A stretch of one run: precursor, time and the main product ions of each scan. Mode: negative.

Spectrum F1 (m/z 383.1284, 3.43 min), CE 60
- dominant (50-100%): 80.964
- intermediate (10-50%): 61.987, 79.956
- minor (0-10%): 124.075, 331.805, 253.896, 79.960, 163.077, 94.028, 58.986, 83.878

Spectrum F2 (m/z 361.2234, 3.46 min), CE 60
- dominant (50-100%): 80.964, 79.956
- intermediate (10-50%): 57.033, 96.959, 73.028, 200.047

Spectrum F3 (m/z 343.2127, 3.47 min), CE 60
- dominant (50-100%): 79.956, 80.964, 61.987, 237.238, 268.144

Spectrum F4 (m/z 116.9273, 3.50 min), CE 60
- dominant (50-100%): 99.924
- intermediate (10-50%): 116.927
- minor (0-10%): 100.925

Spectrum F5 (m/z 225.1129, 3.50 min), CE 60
- dominant (50-100%): 61.987, 59.012, 104.927, 87.924
- intermediate (10-50%): 126.904, 81.952, 157.904

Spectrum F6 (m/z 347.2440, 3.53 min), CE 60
- dominant (50-100%): 108.020
- intermediate (10-50%): 79.956, 152.010, 80.964, 61.987, 347.246, 96.959, 223.094, 134.036, 100.988, 84.958, 112.127

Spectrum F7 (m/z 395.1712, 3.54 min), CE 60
- dominant (50-100%): 80.963, 79.955, 390.938, 111.058

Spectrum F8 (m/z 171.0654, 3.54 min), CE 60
- dominant (50-100%): 61.987, 124.890
- intermediate (10-50%): 127.075, 90.039

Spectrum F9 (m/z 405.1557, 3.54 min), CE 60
- dominant (50-100%): 80.964, 135.044, 137.023, 61.987, 109.028, 79.956
- intermediate (10-50%): 121.028, 161.060, 93.033, 59.012, 147.044, 160.052, 149.060, 148.051, 119.049, 262.158, 192.248, 163.039, 129.049, 349.358
- minor (0-10%): 52.963, 59.921

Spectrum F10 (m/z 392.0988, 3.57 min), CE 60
- dominant (50-100%): 61.987
- intermediate (10-50%): 80.964, 79.956
- minor (0-10%): 123.008, 351.359

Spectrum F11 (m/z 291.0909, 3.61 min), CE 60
- dominant (50-100%): 96.959
- intermediate (10-50%): 79.956
- minor (0-10%): 80.964, 115.886

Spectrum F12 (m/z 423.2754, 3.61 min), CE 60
- dominant (50-100%): 61.987, 59.012, 79.956, 80.964
- intermediate (10-50%): 96.959, 349.970, 244.095, 202.903, 72.061, 57.033, 84.090, 57.011

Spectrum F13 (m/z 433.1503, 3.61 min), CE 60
- dominant (50-100%): 96.959, 61.987, 79.956, 80.964
- intermediate (10-50%): 123.008, 95.013, 282.695, 132.021, 239.037

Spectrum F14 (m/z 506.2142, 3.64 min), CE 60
- dominant (50-100%): 61.987
- minor (0-10%): 465.911, 384.839, 213.856, 287.891, 60.909, 64.048

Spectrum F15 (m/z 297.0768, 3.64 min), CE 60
- dominant (50-100%): 119.049
- intermediate (10-50%): 93.033, 117.033
- minor (0-10%): 89.038, 79.956, 157.121, 168.949, 172.909, 89.109, 53.924

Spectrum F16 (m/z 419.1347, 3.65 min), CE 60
- dominant (50-100%): 123.008, 162.032, 108.020, 96.959
- intermediate (10-50%): 80.964, 79.956, 149.024, 64.024

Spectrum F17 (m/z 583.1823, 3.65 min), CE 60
- dominant (50-100%): 61.987, 151.830, 472.974, 291.278, 140.941, 257.022, 527.746

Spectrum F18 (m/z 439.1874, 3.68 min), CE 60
- dominant (50-100%): 61.987
- intermediate (10-50%): 134.036, 135.044, 80.964
- minor (0-10%): 238.750, 53.964

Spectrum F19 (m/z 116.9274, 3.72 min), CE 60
- dominant (50-100%): 99.924
- minor (0-10%): 116.927, 100.924

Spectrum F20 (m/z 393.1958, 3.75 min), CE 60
- dominant (50-100%): 79.956
- minor (0-10%): 80.963

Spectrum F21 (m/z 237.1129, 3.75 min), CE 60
- dominant (50-100%): 79.956, 81.033, 154.175, 108.936
- intermediate (10-50%): 51.056

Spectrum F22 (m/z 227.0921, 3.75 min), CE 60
- dominant (50-100%): 92.342
- intermediate (10-50%): 80.964, 139.112, 112.289, 129.775, 210.350, 163.556, 187.660, 58.746, 61.864, 76.764, 51.962, 58.196, 64.162, 78.145

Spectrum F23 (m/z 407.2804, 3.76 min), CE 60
- dominant (50-100%): 61.987, 80.964
- intermediate (10-50%): 123.007, 407.283, 95.012, 79.956, 393.864, 69.986

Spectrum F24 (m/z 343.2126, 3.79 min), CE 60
- dominant (50-100%): 80.964, 79.956, 226.903, 89.101, 113.029

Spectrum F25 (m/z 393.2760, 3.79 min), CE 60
- dominant (50-100%): 79.956
- minor (0-10%): 80.964, 61.987, 96.958

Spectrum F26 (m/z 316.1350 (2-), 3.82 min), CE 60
- dominant (50-100%): 79.956, 95.951
- intermediate (10-50%): 96.959
- minor (0-10%): 92.345, 156.355, 427.781, 92.605, 88.119, 57.239, 74.224, 83.495, 68.972, 57.102, 50.471

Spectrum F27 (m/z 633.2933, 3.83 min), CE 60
- dominant (50-100%): 61.987, 528.549, 563.926, 537.871, 548.628, 116.021, 383.766, 79.005

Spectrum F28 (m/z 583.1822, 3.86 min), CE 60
- dominant (50-100%): 61.987, 96.959
- intermediate (10-50%): 129.960, 467.505, 135.044, 80.964, 233.182, 352.845, 79.956, 95.951

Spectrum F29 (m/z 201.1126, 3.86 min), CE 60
- dominant (50-100%): 92.345, 139.112, 92.340, 81.556, 159.953
- intermediate (10-50%): 105.019, 75.329

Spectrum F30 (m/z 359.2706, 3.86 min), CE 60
- dominant (50-100%): 92.342, 161.091
- intermediate (10-50%): 223.112, 229.330, 291.584, 75.689, 95.869, 84.521

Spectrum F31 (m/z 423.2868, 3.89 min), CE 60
- dominant (50-100%): 61.987, 80.964, 240.746
- intermediate (10-50%): 188.872, 91.935, 59.958

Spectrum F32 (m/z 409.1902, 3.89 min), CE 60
- dominant (50-100%): 80.964
- intermediate (10-50%): 79.956
- minor (0-10%): 61.987, 353.902, 273.289, 155.923, 171.021, 241.283

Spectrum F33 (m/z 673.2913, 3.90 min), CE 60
- dominant (50-100%): 80.964
- intermediate (10-50%): 79.956, 653.576, 422.018, 620.205, 138.842, 437.809, 154.909

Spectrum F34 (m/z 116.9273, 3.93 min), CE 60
- dominant (50-100%): 99.924
- intermediate (10-50%): 116.927
- minor (0-10%): 100.925

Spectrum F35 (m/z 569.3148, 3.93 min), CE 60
- dominant (50-100%): 96.959, 95.951
- intermediate (10-50%): 79.956
- minor (0-10%): 514.798, 61.987, 438.845

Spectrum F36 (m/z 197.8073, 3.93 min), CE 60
- dominant (50-100%): 61.987
- intermediate (10-50%): 103.919, 162.839, 108.905

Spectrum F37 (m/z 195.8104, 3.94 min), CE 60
- dominant (50-100%): 103.919
- intermediate (10-50%): 61.987
- minor (0-10%): 160.842

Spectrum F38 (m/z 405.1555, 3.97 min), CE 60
- dominant (50-100%): 59.012, 150.032, 147.913, 107.002, 273.852, 151.039, 399.226, 340.060

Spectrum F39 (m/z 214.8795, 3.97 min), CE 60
- dominant (50-100%): 122.893, 61.987
- minor (0-10%): 144.008

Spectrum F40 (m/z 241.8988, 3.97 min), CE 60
- dominant (50-100%): 103.919
- intermediate (10-50%): 61.987

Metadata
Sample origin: Rattus norvegicus
MS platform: Thermo Q Exactive Orbitrap
Preparation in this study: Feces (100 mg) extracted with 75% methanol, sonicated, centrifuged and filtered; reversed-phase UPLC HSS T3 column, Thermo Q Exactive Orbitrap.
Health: CCl4-induced liver fibrosis
Treatment: normal saline (CCl4 model control)
Time: 2 weeks
Material: feces
Sample: concentration: 0.90%
Dataset: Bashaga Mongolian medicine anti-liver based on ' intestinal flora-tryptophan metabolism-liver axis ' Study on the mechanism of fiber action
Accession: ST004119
